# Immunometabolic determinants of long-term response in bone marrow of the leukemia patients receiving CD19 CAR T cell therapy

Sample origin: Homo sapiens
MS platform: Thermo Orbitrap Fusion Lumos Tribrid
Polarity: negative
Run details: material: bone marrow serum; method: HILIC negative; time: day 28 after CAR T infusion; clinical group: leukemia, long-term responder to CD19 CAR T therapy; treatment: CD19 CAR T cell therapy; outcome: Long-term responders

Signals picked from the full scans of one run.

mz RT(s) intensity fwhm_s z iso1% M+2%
115.004 407 1.8e5 12 - - -
168.836 407 1.6e5 7 - - -
116.010 407 1.6e5 12 - - -
196.902 407 1.4e5 5 - - -
174.934 407 1.1e5 12 - - -
535.097 407 1.0e5 3 1 24 -
161.914 407 7.6e4 11 - - -
470.088 408 2.6e5 6 1 19 -
179.038 408 2.4e5 19 1 9 -
96.976 408 2.0e5 11 - - -
301.106 408 1.9e5 2 - - -
94.981 408 1.4e5 26 - - -
279.124 408 1.2e5 3 - - -
234.976 408 1.2e5 11 - - -
294.055 408 9.7e4 6 - - -
224.056 408 7.0e4 11 - - -
493.112 408 1.1e6 2 1 22 8
172.958 408 4.1e5 7 - - -
202.939 408 1.6e5 3 - - -
317.080 408 1.4e5 2 - - -
154.947 408 9.8e4 9 - - -
87.020 409 6.0e5 3 - - -
119.017 409 5.3e5 19 1 4 -
196.994 409 2.6e5 8 - - -
132.946 409 2.2e5 2 - - -
269.088 409 2.2e5 2 - - -
221.031 409 3.4e5 2 - - -
181.072 409 1.5e5 2 - - -
426.878 409 9.1e4 9 - - -
187.001 412 6.8e5 6 1 6 6
132.946 412 2.4e5 5 - - -
356.942 412 1.8e5 5 - - -
338.929 412 1.6e5 5 - - -
744.855 412 1.2e5 3 - - -
394.252 412 1.0e5 5 - - -
134.944 412 8.2e4 15 - - -
157.261 412 7.7e4 5 - - -
142.975 412 9.0e5 5 1 5 8
646.877 412 5.7e5 4 1 15 41
454.919 412 1.9e5 4 1 13 -
171.007 412 1.1e5 5 - - -
436.907 412 1.0e5 4 - - -
552.897 412 9.9e4 4 - - -
336.971 414 2.5e5 12 1 13 13
434.948 414 1.7e5 10 1 14 -
210.963 415 2.7e5 8 - - -
238.994 415 1.6e5 18 - - -
87.020 415 8.1e5 3 1 3 -
184.098 415 2.9e5 3 - - -
283.080 415 1.6e5 5 1 18 -
235.121 415 8.5e4 5 - - -
221.031 416 5.1e5 3 - - -
130.087 416 2.3e5 25 - - -
132.946 416 2.0e5 10 - - -
121.029 416 1.8e5 28 - - -
159.965 416 1.1e5 7 - - -
328.901 416 9.9e4 11 - - -
160.061 417 1.5e5 4 - - -
87.020 417 8.2e5 5 1 3 -
441.975 417 8.9e4 4 - - -
201.013 417 8.2e4 6 - - -
246.021 418 9.2e5 4 1 8 9
230.047 418 3.9e5 4 1 7 5
328.107 418 2.7e5 4 1 13 -
248.995 418 1.7e5 4 - - -
335.051 418 1.2e5 3 - - -
221.976 418 1.1e5 4 - - -
276.031 418 6.9e4 5 - - -
233.021 418 1.0e5 4 - - -
144.067 420 2.6e5 5 1 7 -
116.928 420 8.9e5 4 - - -
196.994 420 3.3e5 10 - - -
174.954 421 9.5e4 9 - - -
123.902 421 7.5e4 18 - - -
155.083 421 4.0e5 4 1 8 -
172.958 422 6.5e5 16 - - -
236.953 422 2.2e5 6 - - -
256.961 422 9.2e4 7 - - -
146.966 422 2.4e5 7 - - -
232.925 422 2.0e5 9 - - -
250.982 422 8.5e4 7 - - -
232.979 422 6.8e4 7 - - -
208.935 423 1.8e5 7 - - -
129.031 423 1.3e5 7 - - -
86.025 423 8.9e4 7 - - -
194.906 424 3.0e5 6 - - -
154.947 424 1.7e5 16 - - -
119.947 424 7.0e4 10 - - -
98.972 424 2.4e5 11 - - -
160.062 424 1.5e5 4 - - -
174.934 424 9.7e4 15 - - -
210.931 424 9.0e4 7 - - -
171.947 424 7.6e4 10 - - -
194.989 424 7.0e4 16 - - -
158.939 425 1.1e6 17 - - -
199.059 425 3.9e5 15 1 6 -
217.048 425 3.4e5 6 1 6 32
96.976 425 1.7e5 19 - - -
117.929 425 1.7e5 14 - - -
234.976 425 1.4e5 18 - - -
159.939 425 1.2e5 13 1 13 -
143.991 425 1.1e5 14 - - -
114.934 425 8.2e4 14 - - -
244.067 425 7.1e4 5 - - -
245.043 425 6.9e4 12 - - -
99.926 425 9.6e4 15 - - -
116.010 426 2.5e5 5 - - -
75.009 426 7.2e5 2 - - -
74.025 428 4.2e5 3 - - -
198.038 428 2.2e5 3 - - -
296.099 428 6.3e5 3 1 11 -
201.989 428 8.4e4 5 - - -
341.966 429 7.5e4 10 - - -
115.004 429 5.8e5 9 - - -
217.003 429 5.6e5 19 1 8 -
466.071 429 2.5e5 3 - - -
488.053 429 7.0e4 3 - - -
116.010 430 5.6e5 7 - - -
116.072 430 1.1e6 2 - - -
82.030 430 2.8e5 6 - - -
226.033 430 1.7e5 6 - - -
115.026 430 9.9e4 5 - - -
152.996 431 1.4e5 4 - - -
114.020 431 1.4e5 8 - - -
337.054 431 9.3e4 9 - - -
127.023 431 8.1e4 6 - - -
293.049 432 1.1e6 9 1 9 -
75.009 432 8.4e5 10 - - -
103.040 432 5.5e5 11 - - -
142.020 432 2.9e5 16 - - -
286.000 432 2.0e5 7 - - -
94.981 432 1.8e5 21 - - -
228.085 432 1.7e5 5 - - -
324.094 432 1.5e5 6 - - -
257.984 432 1.2e5 4 - - -
267.072 432 8.0e4 5 - - -
167.952 432 7.3e4 5 - - -
326.146 432 7.1e5 4 1 12 -
294.113 432 4.2e5 4 2 27 -
255.072 432 3.9e5 8 1 9 -
88.004 432 3.1e5 5 - - -
254.961 432 2.0e5 10 - - -
170.007 432 1.8e5 5 - - -
311.169 432 1.6e5 7 - - -
147.066 432 1.6e5 10 - - -
367.105 432 1.4e5 5 - - -
300.057 432 1.1e5 7 - - -
383.065 432 9.1e4 8 - - -
432.954 432 7.6e4 5 1 40 -
129.019 432 7.5e4 11 - - -
271.067 432 7.0e4 6 - - -
293.176 433 5.4e5 6 1 20 -
155.002 433 2.5e5 21 - - -
245.984 433 2.3e5 4 - - -
72.993 433 2.3e5 11 - - -
348.016 433 2.0e5 5 1 20 -
99.009 433 1.4e5 12 - - -
221.155 433 1.2e5 12 - - -
211.059 433 1.2e5 9 - - -
142.051 433 9.3e4 4 - - -
282.111 433 9.1e4 4 - - -
145.051 433 8.5e4 8 - - -
124.040 433 7.2e4 54 - - -
103.004 433 7.5e5 5 - - -
359.120 433 7.3e5 5 1 13 -
455.156 433 4.7e5 3 1 24 -
268.067 433 2.5e5 5 - - -
477.138 433 1.8e5 3 - - -
236.105 433 1.6e5 6 - - -
213.125 433 1.6e5 7 - - -
183.016 433 1.5e5 5 - - -
325.184 433 1.5e5 5 1 13 -
283.067 433 1.4e5 3 - - -
320.997 433 1.3e5 15 - - -
401.076 433 1.2e5 7 - - -
253.057 433 8.8e4 7 - - -
403.000 433 8.6e4 7 - - -
309.171 433 8.5e4 4 - - -
85.029 434 1.1e6 13 1 4 -
119.017 434 7.1e5 8 1 5 -
125.024 434 4.2e5 8 1 9 -
353.102 434 1.9e5 4 1 19 -
279.124 434 1.9e5 3 - - -
107.035 434 1.2e5 6 - - -
567.318 434 1.2e5 2 - - -
293.081 434 8.5e4 4 - - -
345.016 434 7.7e4 3 - - -
345.052 434 7.2e4 4 - - -
87.009 435 1.2e6 7 1 4 -
123.116 435 9.4e5 4 - - -
149.046 435 7.2e5 13 1 5 9
95.014 435 5.8e5 8 - - -
181.072 435 4.2e5 14 - - -
83.014 435 2.5e5 5 - - -
102.028 435 2.2e5 5 1 14 -
303.179 435 2.0e5 3 - - -
171.066 435 1.3e5 2 - - -
187.098 435 1.3e5 8 - - -
97.029 435 1.3e5 5 - - -
99.045 435 1.2e5 7 - - -
